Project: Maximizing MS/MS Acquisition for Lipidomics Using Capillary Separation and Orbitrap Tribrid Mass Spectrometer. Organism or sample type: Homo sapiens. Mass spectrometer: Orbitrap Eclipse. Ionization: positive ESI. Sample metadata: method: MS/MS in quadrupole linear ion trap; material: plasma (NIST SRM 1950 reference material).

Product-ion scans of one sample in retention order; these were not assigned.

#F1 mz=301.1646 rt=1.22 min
mz	norm. int. %
57.0250	43
81.0290	24
85.0750	24
98.9010	50
111.0810	23
112.9741	46
133.0940	23
146.9790	26
161.0641	29
181.0100	28
211.0531	74
213.1800	24
241.8870	100
242.2730	33
255.0331	23
272.8411	29
282.9600	77
284.9180	26

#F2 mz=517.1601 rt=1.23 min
mz	norm. int. %
90.9930	37
167.0720	11
221.1080	80
225.0490	100
239.1540	66
284.8360	16
286.0570	9
295.2411	16
306.7740	9
313.0920	23
327.8390	16
337.0490	13
360.9040	20
376.9711	10
414.7330	10
449.5031	18
499.0840	40
507.9201	17

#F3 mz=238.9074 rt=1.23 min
mz	norm. int. %
44.9770	43
54.9080	5
56.9820	13
58.9091	11
72.9560	33
81.0190	9
83.0681	8
89.0700	30
91.0240	50
94.9870	6
105.0520	26
123.0321	19
133.0830	10
163.1160	7
165.0830	8
193.0950	13
203.1350	7
221.0681	100

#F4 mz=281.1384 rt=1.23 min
mz	norm. int. %
57.0420	38
64.9460	13
69.0460	19
73.0431	40
80.9930	14
83.0390	17
91.0330	35
97.0830	19
109.0670	22
111.0060	14
149.9180	26
151.1010	15
163.0030	13
207.0110	13
263.0471	24
264.7540	41
265.1150	29
266.9890	100

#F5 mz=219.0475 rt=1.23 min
mz	norm. int. %
72.9920	100
73.9751	51
80.9871	7
86.0290	5
87.0470	17
91.0650	92
92.0650	47
95.0810	8
95.9480	8
100.1000	4
124.0500	4
140.0140	4
143.0051	5
148.9680	4
162.9810	4
176.1250	8
179.9080	11
203.9850	79

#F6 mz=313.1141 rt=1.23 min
mz	norm. int. %
55.9420	15
56.9771	34
71.0441	31
81.0491	60
82.0800	17
91.0090	69
91.9610	36
93.0770	19
97.0970	26
121.1320	56
139.1021	87
149.0170	78
150.0060	32
151.0370	18
203.1010	100
225.1510	34
226.0930	93
227.0420	21

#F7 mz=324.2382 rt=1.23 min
mz	norm. int. %
57.0021	41
59.0350	100
62.9491	22
86.9590	33
88.0380	37
101.0490	81
115.0250	44
137.0531	19
164.0050	44
194.0291	24
194.9360	18
211.9521	24
228.2130	23
244.8481	29
253.0070	19
254.0520	18
280.1750	24
281.7280	20

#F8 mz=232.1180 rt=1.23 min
mz	norm. int. %
56.8960	14
97.0490	19
98.9921	47
100.0720	32
105.1100	14
115.1520	17
129.0710	18
129.8991	12
150.0160	26
161.0330	17
162.0671	11
174.1500	13
176.1590	19
204.1140	100
205.9541	24
213.9981	17
214.9200	11
229.9210	17

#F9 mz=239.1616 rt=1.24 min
mz	norm. int. %
44.9270	41
56.9300	20
68.9040	12
73.0000	24
83.0040	12
89.1010	52
91.0161	71
95.1340	21
97.0670	18
104.9900	45
109.0920	11
119.1400	12
120.9410	13
122.9811	31
133.0281	15
163.0470	18
210.9450	13
221.1900	100

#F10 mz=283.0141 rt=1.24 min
mz	norm. int. %
54.9281	10
88.0230	35
142.0190	100

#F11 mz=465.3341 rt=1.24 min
mz	norm. int. %
72.9900	24
114.0080	13
150.1681	24
151.1020	11
172.1900	12
180.9170	14
224.8090	18
226.0580	12
227.1040	15
343.9101	29
350.9230	13
360.0601	31
361.0351	100
361.7811	77
362.1930	88
431.9100	37
432.2340	80
448.2670	20

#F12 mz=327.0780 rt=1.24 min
mz	norm. int. %
56.9900	8
68.9710	5
73.0181	3
80.9520	4
91.0141	6
98.8730	33
136.9940	4
152.9691	4
162.9260	4
175.0870	6
185.0060	7
214.9590	5
221.1151	65
225.0680	44
233.2901	6
239.0240	100
252.0010	4
310.0201	6

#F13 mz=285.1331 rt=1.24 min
mz	norm. int. %
54.9151	45
57.0090	59
62.9020	61
70.9910	26
88.0830	60
89.0010	32
96.9940	23
99.0120	96
109.1280	24
125.0250	41
142.0170	78
143.0170	88
144.0810	61
159.9390	100
161.0050	46
216.0890	25
268.9580	85
270.9731	27

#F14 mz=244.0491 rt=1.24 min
mz	norm. int. %
55.0021	88
57.9481	5
72.9680	26
82.9670	100
85.0091	8
95.0790	5
112.0470	11
113.9731	6
141.0070	5
142.1171	5
146.0221	6
159.9700	37
163.0720	6
169.9350	5
180.1201	6
187.9421	11
215.9641	17
226.0431	10

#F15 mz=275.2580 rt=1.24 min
mz	norm. int. %
56.9920	63
80.9791	49
83.0770	63
85.0231	43
107.0900	39
109.0710	56
121.1640	70
122.9440	48
140.8580	28
146.9910	47
149.0161	38
159.0590	31
168.8081	27
179.1000	39
215.0030	40
219.1971	35
229.1490	30
257.1950	100

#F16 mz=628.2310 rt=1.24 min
mz	norm. int. %
72.8800	51
91.0220	27
148.9840	31
221.1121	65
223.1770	38
225.0950	100
225.9471	42
227.2311	55
239.0441	51
241.0161	71
285.2010	32
296.0831	75
297.1650	87
298.2061	50
301.0540	65
373.0590	29
564.3080	39
610.0591	32

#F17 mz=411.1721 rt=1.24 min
mz	norm. int. %
111.0140	12
121.0351	16
184.8610	14
195.1660	13
205.1690	12
233.0600	10
253.1300	13
272.9820	14
323.2010	11
326.9540	100
327.3210	26
342.7590	19
347.0780	11
353.0360	13
356.8370	11
365.0690	23
368.9480	38
383.8050	11

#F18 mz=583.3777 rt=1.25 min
mz	norm. int. %
102.0691	38
115.1480	39
121.1390	39
129.0390	79
138.9290	39
184.0681	100
201.9940	85
247.3050	49
284.0640	52
322.7061	52
336.7560	36
340.1601	53
377.3771	43
416.4340	48
436.2790	35
475.2590	46
482.1810	52
487.3521	59

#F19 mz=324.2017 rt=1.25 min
mz	norm. int. %
58.9490	52
64.9690	15
84.9840	20
86.9851	19
97.0490	29
101.0940	100
109.0390	19
113.1310	15
114.9591	47
121.0540	14
163.9351	39
176.9710	12
183.0310	18
238.0921	16
240.1910	15
245.9990	15
293.3081	12
305.9911	28

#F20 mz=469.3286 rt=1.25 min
mz	norm. int. %
95.0580	55
114.0430	64
164.9931	39
189.1330	38
210.1811	100
228.1640	36
251.2641	47
267.0650	43
326.1771	54
337.2600	42
360.9970	35
374.3570	37
379.9010	36
385.6860	97
396.4540	45
397.2130	69
406.2421	36
409.1261	80

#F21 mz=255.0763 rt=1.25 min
mz	norm. int. %
56.9921	100
69.0660	47
71.0870	24
83.0920	51
85.0561	35
97.1311	35
98.9590	19
106.9920	18
111.1170	23
113.9830	23
121.0300	28
123.1410	21
135.0450	21
142.0231	35
194.9930	22
199.2120	26
219.0410	19
237.1760	20

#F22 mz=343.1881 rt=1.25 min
mz	norm. int. %
72.9991	33
75.0470	14
91.0141	58
93.0670	14
98.9500	20
101.0240	20
105.0390	63
125.0410	19
163.0180	100
177.1271	12
185.0080	12
202.0540	39
220.1420	56
242.9620	13
244.8021	12
282.9700	11
325.1270	32
326.9411	22

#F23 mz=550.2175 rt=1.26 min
mz	norm. int. %
166.9570	34
221.1260	57
221.9930	41
223.0141	54
224.9860	41
225.9500	33
227.0880	50
239.0950	73
240.1850	100
241.1910	73
294.9330	40
296.9341	30
298.0701	35
300.2250	31
300.9331	45
301.9280	44
369.0641	29
372.3360	34

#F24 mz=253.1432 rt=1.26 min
mz	norm. int. %
56.9171	62
58.9411	24
69.0500	31
81.0850	23
85.0680	19
95.0151	42
97.0120	31
99.0210	96
109.1040	32
123.0990	44
135.0900	19
137.1660	26
141.0570	67
150.9270	20
161.0791	19
179.0010	37
193.0910	22
197.0631	100

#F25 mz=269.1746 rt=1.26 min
mz	norm. int. %
54.9250	32
57.0101	9
69.0540	6
80.9870	6
99.0751	100
111.0430	4

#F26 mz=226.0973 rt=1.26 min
mz	norm. int. %
54.9561	100
57.0170	4
72.9731	18
83.1001	50
85.0041	3
109.1190	3
121.1310	3
123.0790	6
209.0771	10

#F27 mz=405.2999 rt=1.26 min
mz	norm. int. %
56.9740	28
71.0760	100
93.0111	26
98.9320	24
148.8830	98
222.9450	28
224.9411	55
226.0370	56
227.0621	72
227.9750	95
230.9810	28
241.0081	52
242.1520	26
297.9790	49
302.0261	63
315.9610	54
337.2700	23
387.2071	28

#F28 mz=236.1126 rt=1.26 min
mz	norm. int. %
55.9341	6
56.9451	15
58.0151	7
58.9750	3
76.9960	11
95.0220	43
104.0630	9
105.0150	9
132.9361	3
141.0330	48
179.0720	4
180.0960	15
219.0130	100

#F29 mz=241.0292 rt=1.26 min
mz	norm. int. %
56.9540	24
71.0510	20
83.0751	21
84.1060	17
84.9851	17
86.1050	72
88.0031	38
100.1170	20
109.1031	31
114.0580	24
126.0070	67
137.0511	24
157.9120	100
160.0811	26
176.1020	27
214.0420	50
215.9710	62
223.8071	23

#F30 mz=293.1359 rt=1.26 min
mz	norm. int. %
56.9520	12
58.9230	14
95.0190	5
101.1080	100
102.0011	5
123.0591	16
139.0761	14
149.1190	22
163.1270	6
177.0501	7
218.9911	5
229.2661	5
236.9620	10
239.1590	5
247.2810	6
251.2711	5
257.2250	6
275.1631	10

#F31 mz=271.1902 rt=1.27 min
mz	norm. int. %
54.9511	34
56.9160	41
68.9690	26
70.9790	33
83.0220	39
85.0311	25
88.0150	82
94.9980	42
97.0460	23
99.0941	37
122.9800	24
130.0021	54
142.1011	100
146.9650	23
148.9961	25
159.1001	26
228.9560	66
253.1500	46

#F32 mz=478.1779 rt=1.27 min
mz	norm. int. %
149.0420	44
150.9310	23
166.9780	51
221.1631	28
222.1310	33
223.0810	49
225.0320	63
226.9920	75
239.0740	73
240.0750	42
241.0940	66
295.1380	39
296.0831	28
297.0210	74
299.0470	52
300.1810	25
300.9770	66
371.0410	100

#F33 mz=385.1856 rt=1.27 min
mz	norm. int. %
72.9810	27
91.1030	25
98.9820	18
149.0680	35
167.0270	26
218.9750	21
221.1000	37
222.0930	51
225.0070	93
226.1001	100
226.9991	16
239.0231	47
240.0020	58
245.0831	35
263.0160	18
296.0010	35
299.0041	26
300.0620	28

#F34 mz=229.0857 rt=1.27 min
mz	norm. int. %
68.9611	15
87.9690	6
97.0150	4
100.0400	100
108.0480	17
109.0340	4
114.0691	11
115.0430	10
150.9711	5

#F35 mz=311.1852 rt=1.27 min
mz	norm. int. %
56.9761	8
70.9360	5
73.0210	16
83.0911	5
85.0510	4
90.9790	17
109.0891	5
124.9780	3
221.1270	67
225.0400	35
226.9011	6
238.2720	4
239.0181	100
311.1890	14

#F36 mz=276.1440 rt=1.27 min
mz	norm. int. %
54.9370	7
84.0640	6
99.0220	100
108.0581	7
115.1461	6
136.1161	6
163.9881	12
171.1991	7
188.8231	7
194.9030	7
198.2201	6
203.9810	43
211.9591	6
216.2130	7
221.9800	22
234.1900	9
234.9051	7
258.2541	17

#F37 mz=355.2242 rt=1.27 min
mz	norm. int. %
56.9360	4
72.9960	55
86.9660	3
91.0640	65
268.9810	15
285.0901	100

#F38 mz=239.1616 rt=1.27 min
mz	norm. int. %
44.9060	29
67.0750	14
73.0050	20
81.0100	13
83.0860	16
89.0451	25
91.0680	49
103.0960	38
104.8961	23
111.9931	13
133.0980	16
153.1280	20
155.9810	14
157.9650	39
184.0190	13
192.8580	13
222.0640	100
223.2160	22

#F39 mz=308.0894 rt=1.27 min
mz	norm. int. %
56.9091	51
58.9760	24
73.0430	14
90.9810	24
94.9480	8
99.0340	15
101.0281	100
117.0020	17
120.9421	44
121.9690	13
129.1240	15
159.0670	7
189.1660	8
232.8720	9
249.0351	14
265.8300	9
284.8690	8
291.0240	12

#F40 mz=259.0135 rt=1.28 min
mz	norm. int. %
55.0240	60
57.0000	70
58.0401	34
68.9860	36
99.0401	53
101.0360	89
111.0220	100
129.0851	89
133.0540	44
147.0290	39
149.0940	40
157.0111	34
159.0160	89
175.1270	64
199.1221	45
213.1830	54
215.0551	91
241.1690	36

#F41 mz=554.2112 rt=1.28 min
mz	norm. int. %
168.8550	28
220.9560	25
223.1091	100
223.9981	21
225.0901	34
226.8721	50
227.9110	28
238.8740	24
240.0070	44
240.9740	49
242.9560	27
298.0171	27
298.9820	31
355.0331	54
356.9701	28
370.9620	46
372.9650	27
373.2820	41

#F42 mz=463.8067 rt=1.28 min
mz	norm. int. %
73.0300	18
90.9800	17
148.9920	12
166.9990	14
223.1130	7
227.0451	7
319.7090	6
342.8770	26
343.2150	12
358.8630	21
359.8430	23
360.2850	15
361.0081	100
407.7010	28
425.8600	8
429.2980	7
431.1100	55
447.0800	9

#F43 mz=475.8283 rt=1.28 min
mz	norm. int. %
72.9331	9
91.0721	10
148.9521	57
167.0140	45
221.1071	83
223.0570	5
225.0500	91
226.9750	16
239.0961	100
281.0590	14
282.9001	4
294.9991	73
299.0651	85
312.7570	5
313.1931	10
355.1680	13
369.1371	86
441.1600	4

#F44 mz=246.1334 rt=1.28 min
mz	norm. int. %
54.9960	12
68.9510	57
73.0880	12
83.0040	18
97.1140	16
109.0710	19
110.8890	20
115.0571	100
123.0830	13
147.1590	19
159.8740	11
161.9991	41
165.0861	13
168.9810	12
186.1111	11
204.1350	14
216.0181	12
218.0341	14

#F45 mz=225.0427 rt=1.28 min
mz	norm. int. %
54.9771	100
56.9630	7
69.0080	5
73.0291	23
83.0421	56
85.0560	4
90.9370	4
95.0800	5
97.0860	5
107.0241	5
109.0881	4
111.1320	3
121.0790	7
123.1061	9
149.0050	4
209.0891	14

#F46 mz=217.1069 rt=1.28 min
mz	norm. int. %
77.0770	19
95.0100	100
105.0220	15
140.9521	35

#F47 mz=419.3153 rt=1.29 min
mz	norm. int. %
71.0761	31
86.0750	6
96.9320	5
149.0061	14
151.1250	7
168.9700	8
171.1350	100
172.0960	97
174.0520	5
185.0961	6
193.1880	7
210.8530	5
244.8261	5
308.1001	6
316.8841	5
323.1211	7
339.1601	5
403.2070	7

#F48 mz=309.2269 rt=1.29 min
mz	norm. int. %
56.9681	7
70.9871	3
72.9481	20
82.9370	4
90.9510	19
101.0830	4
221.0531	96
225.1030	44
226.9680	7
239.0441	100

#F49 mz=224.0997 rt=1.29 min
mz	norm. int. %
44.9241	6
54.9250	8
59.0110	8
72.9550	18
80.9771	6
91.0781	9
92.0370	11
92.9971	9
141.9751	10
149.0771	40
150.0341	100
155.9630	10
164.0391	9
166.9610	8
167.9051	11
177.9441	6
197.1320	6
210.0641	9

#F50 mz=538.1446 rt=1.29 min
mz	norm. int. %
149.0701	17
149.9790	6
151.0071	7
166.9351	12
223.0540	20
239.1631	11
280.8970	14
282.9601	14
299.0280	86
299.9520	25
300.3730	9
301.0110	100
346.9041	8
359.0660	7
360.7711	8
414.9510	7
417.0000	42
505.0790	26

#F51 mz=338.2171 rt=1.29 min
mz	norm. int. %
56.9160	17
59.0020	27
69.0091	12
82.9140	13
87.0100	18
97.0220	15
101.0940	100
107.0461	21
114.9181	14
173.1250	9
174.9390	10
181.1641	11
188.8830	9
220.0110	16
264.0060	10
303.1851	24
309.8430	10
320.0180	22

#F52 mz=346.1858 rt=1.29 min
mz	norm. int. %
72.9471	19
91.1131	38
98.9871	71
107.9180	100
121.0400	19
125.1030	17
132.9790	21
161.0690	23
185.1521	29
193.1981	26
199.1310	31
209.2620	26
222.0430	31
245.8340	19
275.8430	20
318.1181	48
328.2060	26
328.8610	21

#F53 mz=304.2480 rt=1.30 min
mz	norm. int. %
54.9601	12
56.9050	8
69.0181	100
71.0550	6
73.0780	9
85.1040	8
87.9080	11
98.9461	28
99.9030	7
109.0280	7
113.0411	44
123.0710	8
169.0350	5
198.1501	6
198.9380	9
215.1270	19
230.9920	5
257.9210	6

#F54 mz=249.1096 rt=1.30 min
mz	norm. int. %
56.9450	44
58.9780	31
94.9540	13
109.0531	14
118.0301	46
119.1330	12
121.1610	21
123.0991	13
133.1160	15
135.1640	14
136.9090	20
148.9740	17
160.0601	17
161.0520	87
163.1200	12
175.1730	14
193.0590	100
231.1430	15

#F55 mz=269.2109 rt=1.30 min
mz	norm. int. %
54.9050	31
57.0390	9
68.9840	5
70.9920	6
83.0510	7
97.0580	6
99.0721	100
109.0371	3
111.0480	3
123.0301	3

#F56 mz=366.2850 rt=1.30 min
mz	norm. int. %
56.9200	100
58.0100	10
58.9830	92
101.0390	84
115.0640	10
116.1470	9
129.0301	11
136.9991	16
139.1170	20
157.0870	45
245.1941	14
255.9321	10
266.1340	9
281.2520	18
301.1380	17
320.2880	15
323.9611	10
348.0381	20

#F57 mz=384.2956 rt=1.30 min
mz	norm. int. %
56.9011	26
58.9210	100
71.0420	18
85.0280	14
94.9171	12
109.1301	17
117.1351	50
126.0851	14
141.9640	14
198.9341	15
243.2091	31
257.2791	12
277.3040	20
284.3020	14
311.3081	12
349.2120	20
355.9450	16
366.2021	23

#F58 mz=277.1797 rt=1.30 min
mz	norm. int. %
56.9030	21
59.9710	100
71.9551	6
84.9251	7
93.0400	6
97.0380	6
101.0990	6
115.1100	8
134.0900	6
135.1090	8
147.1810	8
158.0450	8
160.0210	9
171.8610	6
172.2081	8
222.0841	8
231.0060	6
236.1960	57

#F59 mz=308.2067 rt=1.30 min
mz	norm. int. %
56.9690	39
59.0331	58
72.9020	26
90.9911	43
95.1041	11
99.0131	21
101.1031	100
117.0830	9
120.9310	19
124.0690	16
125.1480	8
133.1141	23
138.0950	18
213.0841	11
248.9740	14
262.2340	11
272.1060	14
291.1550	8

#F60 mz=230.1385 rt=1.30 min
mz	norm. int. %
69.0300	25
70.0330	12
88.0230	18
88.9170	18
100.0810	92
101.0751	100
107.9650	16
108.9830	26
110.1000	12
113.0921	15
115.1180	17
149.1630	16
155.1461	14
155.9951	19
184.1471	32
195.1561	19
201.9530	22
212.0120	32
